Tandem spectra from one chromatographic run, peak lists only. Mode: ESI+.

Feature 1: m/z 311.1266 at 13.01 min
* 89.9187:4
* 93.8643:4
* 122.9480:3
* 125.8527:4
* 142.9388:100
* 175.0347:21
* 222.9331:4
* 303.3340:13
* 306.0222:4
* 311.1259:51

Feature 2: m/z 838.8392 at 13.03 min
* 90.9772:46
* 158.9642:48
* 226.9516:100
* 294.9387:6
* 362.9263:17
* 430.9128:5

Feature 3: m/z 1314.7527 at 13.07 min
* 90.9772:20
* 158.9642:32
* 217.8337:4
* 226.9516:100
* 294.9387:5
* 362.9264:30
* 430.9145:34
* 498.9007:10
* 566.8906:8
* 634.8755:3

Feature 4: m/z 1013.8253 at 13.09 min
* 79.0266:7
* 90.9773:45
* 129.9880:47
* 158.9645:52
* 172.8731:6
* 186.9043:7
* 197.9756:16
* 199.9594:5
* 226.9515:100
* 265.9629:79
* 271.0509:8
* 294.9396:8
* 362.9266:19
* 401.9377:26
* 469.9243:9
* 641.6921:9

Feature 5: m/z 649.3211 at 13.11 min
* 90.9771:8
* 96.1008:3
* 117.8742:3
* 158.9633:4
* 216.9818:20
* 271.2764:3
* 303.3274:5
* 529.3721:17
* 649.3182:100

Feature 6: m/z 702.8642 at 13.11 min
* 90.9772:74
* 158.9642:63
* 226.9517:100
* 362.9265:5

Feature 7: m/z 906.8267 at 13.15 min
* 90.9772:43
* 158.9642:49
* 226.9516:100
* 294.9391:5
* 362.9266:23
* 430.9144:8

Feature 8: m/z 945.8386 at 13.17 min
* 65.9973:5
* 90.9772:45
* 101.9940:5
* 109.1235:6
* 129.9876:53
* 158.9647:46
* 165.9707:7
* 197.9746:22
* 223.8532:11
* 226.9515:86
* 265.9624:100
* 285.9034:6
* 362.9258:13
* 401.9357:16
* 469.9218:7

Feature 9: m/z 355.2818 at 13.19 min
* 64.9782:5
* 82.9456:4
* 90.9774:7
* 94.0087:4
* 161.1792:4
* 303.3182:16
* 355.2832:100

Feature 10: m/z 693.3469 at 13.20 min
* 77.0365:13
* 77.0447:8
* 87.0081:6
* 90.9770:10
* 142.9389:9
* 158.9647:10
* 226.9519:10
* 239.0871:8
* 249.2714:6
* 349.6558:6
* 354.8611:6
* 461.2888:31
* 479.2953:18
* 573.3967:100
* 599.3887:7
* 675.4083:76

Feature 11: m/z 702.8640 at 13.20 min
* 90.9772:72
* 158.9642:64
* 226.9516:100
* 362.9255:5

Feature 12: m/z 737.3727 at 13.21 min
* 68.8823:3
* 73.0819:3
* 74.0971:26
* 81.9286:5
* 90.9774:12
* 142.9401:3
* 158.9643:8
* 226.9521:11
* 311.9457:4
* 447.7567:4
* 617.4238:23
* 715.5312:3
* 737.3740:100

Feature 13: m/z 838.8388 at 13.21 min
* 90.9772:44
* 158.9642:47
* 226.9516:100
* 294.9390:6
* 362.9261:16
* 430.9133:5

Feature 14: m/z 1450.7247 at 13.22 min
* 158.9644:27
* 226.9517:100
* 294.9396:6
* 303.3228:4
* 362.9262:34
* 430.9142:36
* 498.9013:15
* 566.8895:14
* 634.8716:8

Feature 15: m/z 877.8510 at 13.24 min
* 62.9826:9
* 68.0955:5
* 74.0605:6
* 90.9772:50
* 94.0558:7
* 115.8705:5
* 129.9878:64
* 158.9643:46
* 178.2108:7
* 188.9470:6
* 197.9758:14
* 220.7823:13
* 226.9513:100
* 265.9623:78
* 326.9000:7
* 362.9275:13
* 401.9366:12
* 469.9261:6
* 724.4908:10
* 802.9141:7

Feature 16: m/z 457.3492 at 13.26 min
* 74.0972:5
* 76.9253:5
* 146.0315:5
* 184.8890:7
* 184.9797:10
* 252.9679:5
* 303.3349:23
* 457.3542:100

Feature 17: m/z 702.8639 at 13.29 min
* 90.9772:65
* 158.9642:59
* 226.9516:100
* 362.9262:6

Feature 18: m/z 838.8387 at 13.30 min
* 90.9772:47
* 158.9643:50
* 226.9517:100
* 294.9392:5
* 362.9264:16
* 430.9146:7

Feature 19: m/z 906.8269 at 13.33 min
* 90.9772:47
* 158.9642:54
* 226.9517:100
* 294.9395:4
* 362.9263:20
* 430.9137:7

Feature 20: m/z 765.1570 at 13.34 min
* 85.0156:6
* 209.2423:6
* 303.3338:25
* 730.8121:5
* 765.1567:100

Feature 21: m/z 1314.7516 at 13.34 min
* 90.9772:18
* 158.9642:33
* 226.9516:100
* 294.9398:5
* 362.9261:28
* 430.9138:33
* 498.9006:11
* 566.8888:9

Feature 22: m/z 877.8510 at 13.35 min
* 90.9771:61
* 119.8944:5
* 129.9877:78
* 158.9641:55
* 197.9744:23
* 198.9561:6
* 221.7592:12
* 226.9516:97
* 265.9625:100
* 362.9236:11
* 401.9353:10
* 430.9117:7

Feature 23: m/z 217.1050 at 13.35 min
* 60.9997:2
* 62.9822:9
* 80.9484:57
* 90.9773:15
* 110.9589:2
* 217.1046:100

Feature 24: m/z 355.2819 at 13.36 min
* 64.9779:7
* 73.0473:6
* 90.9770:5
* 91.0576:9
* 133.1603:4
* 142.9384:18
* 157.9342:4
* 274.9711:4
* 334.3721:5
* 339.0428:4
* 355.2823:100

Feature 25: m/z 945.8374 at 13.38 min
* 90.9774:45
* 106.1416:6
* 129.9879:62
* 158.9641:38
* 162.9174:6
* 197.9754:20
* 226.9516:100
* 265.9621:75
* 359.0495:6
* 362.9277:15
* 401.9371:15
* 469.9302:8
* 518.5104:7
* 849.9963:6

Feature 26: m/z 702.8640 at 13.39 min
* 90.9772:72
* 158.9642:63
* 226.9516:100
* 362.9263:5

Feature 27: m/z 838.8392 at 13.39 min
* 90.9771:48
* 158.9641:50
* 226.9515:100
* 294.9387:6
* 362.9263:19
* 430.9142:5

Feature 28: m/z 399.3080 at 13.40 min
* 61.9005:2
* 70.8981:3
* 130.9756:4
* 142.9389:10
* 150.8870:3
* 200.1240:3
* 217.1510:7
* 217.1775:11
* 317.7984:3
* 399.3098:100

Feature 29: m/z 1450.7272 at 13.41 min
* 158.9640:27
* 226.9516:100
* 294.9403:7
* 303.3338:4
* 362.9261:29
* 430.9138:35
* 498.8991:9
* 566.8876:13
* 634.8787:8
* 702.8611:5

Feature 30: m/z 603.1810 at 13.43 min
* 51.9105:4
* 62.9825:11
* 198.9650:50
* 242.9548:22
* 303.3231:4
* 311.0903:25
* 355.0796:43
* 399.1773:8
* 467.2053:100

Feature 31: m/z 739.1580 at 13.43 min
* 51.9105:3
* 62.9824:4
* 198.9648:25
* 242.9546:12
* 311.0901:17
* 355.0793:27
* 399.1809:11
* 467.2054:100

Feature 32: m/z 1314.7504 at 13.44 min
* 90.9772:17
* 158.9641:28
* 226.9515:100
* 294.9399:5
* 362.9263:25
* 430.9138:29
* 467.2056:4
* 498.9008:10
* 566.8878:7

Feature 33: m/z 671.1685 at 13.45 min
* 51.9103:3
* 62.9824:6
* 198.9649:26
* 242.9547:13
* 311.0896:15
* 355.0800:25
* 399.1773:5
* 467.2052:100

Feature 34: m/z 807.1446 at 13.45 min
* 62.9824:3
* 198.9647:19
* 242.9550:8
* 311.0906:14
* 355.0803:22
* 399.1768:6
* 467.2053:100

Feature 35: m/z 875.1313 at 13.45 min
* 198.9651:14
* 242.9545:6
* 311.0897:10
* 355.0800:19
* 399.1789:6
* 467.2052:100

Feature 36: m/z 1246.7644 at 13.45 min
* 90.9772:24
* 158.9641:31
* 218.2280:6
* 226.9515:100
* 294.9388:5
* 362.9263:33
* 430.9141:34
* 467.2061:6
* 498.9015:9
* 566.8909:6

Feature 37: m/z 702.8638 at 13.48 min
* 90.9772:67
* 158.9642:62
* 226.9516:100
* 362.9255:6

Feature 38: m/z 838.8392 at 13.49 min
* 90.9772:48
* 158.9642:48
* 226.9517:100
* 294.9395:6
* 362.9267:19
* 430.9153:5
* 467.2046:3

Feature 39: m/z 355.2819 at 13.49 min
* 62.9825:16
* 82.9456:9
* 90.9774:5
* 91.0578:5
* 92.9711:4
* 198.9656:16
* 242.9551:10
* 301.1839:4
* 303.3381:13
* 311.0881:7
* 337.2341:4
* 355.2826:100

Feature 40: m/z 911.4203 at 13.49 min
* 198.9651:34
* 242.9547:12
* 303.3321:7
* 311.0903:17
* 355.0801:34
* 467.2052:100

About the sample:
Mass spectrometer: Q Exactive HF
Preparation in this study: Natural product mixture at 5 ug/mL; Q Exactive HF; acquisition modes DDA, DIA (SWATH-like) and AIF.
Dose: 5 ug/mL
Material: mixture of natural product standards
Method: data-dependent acquisition (DDA), Q Exactive HF
Run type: standard
Project: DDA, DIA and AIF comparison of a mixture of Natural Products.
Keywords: DDA MS/MS, DIA, AIF, Natural Products
